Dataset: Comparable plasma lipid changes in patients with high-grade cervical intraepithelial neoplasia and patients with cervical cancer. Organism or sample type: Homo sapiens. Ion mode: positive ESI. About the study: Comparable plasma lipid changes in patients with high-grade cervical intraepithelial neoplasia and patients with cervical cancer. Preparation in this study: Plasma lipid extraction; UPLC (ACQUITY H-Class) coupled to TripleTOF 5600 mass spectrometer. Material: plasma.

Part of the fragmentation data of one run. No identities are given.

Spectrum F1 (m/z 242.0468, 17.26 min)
```
163.9650:10
181.9723:15
182.0161:21
182.0199:63
182.0238:53
182.0276:42
183.9963:21
242.0439:100
242.0505:37
```

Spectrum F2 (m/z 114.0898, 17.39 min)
```
57.9402:4
68.9944:4
69.0695:4
70.0393:4
72.0794:4
77.0368:4
79.0576:4
86.0630:4
86.0944:4
96.0801:4
97.0617:4
114.0869:74
114.0914:100
```

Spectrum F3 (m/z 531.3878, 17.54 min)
```
413.2512:11
473.0971:11
531.3815:100
531.3880:66
531.3945:72
```

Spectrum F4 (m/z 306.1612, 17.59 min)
```
59.0623:5
88.1216:3
107.0710:3
161.0168:3
171.1393:3
219.0994:3
220.8953:3
220.9184:3
223.0572:3
225.8492:3
231.2467:3
231.8874:3
236.2452:3
245.8949:3
247.9663:3
306.1582:100
```

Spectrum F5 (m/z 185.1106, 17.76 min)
```
81.0427:100
84.0787:100
84.0878:100
166.9676:100
167.9640:100
170.0838:100
```

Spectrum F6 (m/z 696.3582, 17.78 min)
```
652.2916:7
696.3536:100
696.3647:77
```

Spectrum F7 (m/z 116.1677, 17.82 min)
```
72.0823:5
74.0983:100
```

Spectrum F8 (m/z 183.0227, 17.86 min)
```
124.9637:20
124.9669:43
124.9716:37
141.9953:67
142.0003:37
165.9885:20
165.9940:33
165.9976:23
183.0202:100
183.0241:40
```

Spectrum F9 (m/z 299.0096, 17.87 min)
```
135.0006:22
181.0206:33
181.0264:28
216.9465:11
240.9484:11
241.0383:45
241.0449:100
241.0493:50
257.1134:11
```

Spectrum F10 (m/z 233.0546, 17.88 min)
```
145.0213:9
156.0075:14
173.0258:14
173.0296:57
173.0351:71
173.0407:29
192.1393:9
233.0525:100
```

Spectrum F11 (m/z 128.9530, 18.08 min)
```
57.0705:5
69.0698:5
84.0863:5
87.0504:5
87.0926:5
112.0754:11
128.9513:59
128.9546:100
```

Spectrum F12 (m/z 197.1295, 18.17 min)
```
80.9498:5
113.0273:10
113.0348:10
155.0736:15
155.0807:15
155.0912:15
197.1323:100
```

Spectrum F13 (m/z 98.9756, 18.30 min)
```
54.9874:14
54.9937:7
58.0699:11
72.0488:12
98.9773:100
```

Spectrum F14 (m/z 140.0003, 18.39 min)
```
54.9860:3
54.9934:6
98.9712:36
98.9741:100
98.9769:60
98.9811:54
98.9839:27
99.0922:6
140.0002:32
140.0035:24
```

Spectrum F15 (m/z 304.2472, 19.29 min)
```
113.0543:40
113.0573:65
113.0618:100
199.1609:46
199.1688:65
287.1450:46
287.1521:35
287.2168:54
287.2264:46
304.2450:46
```
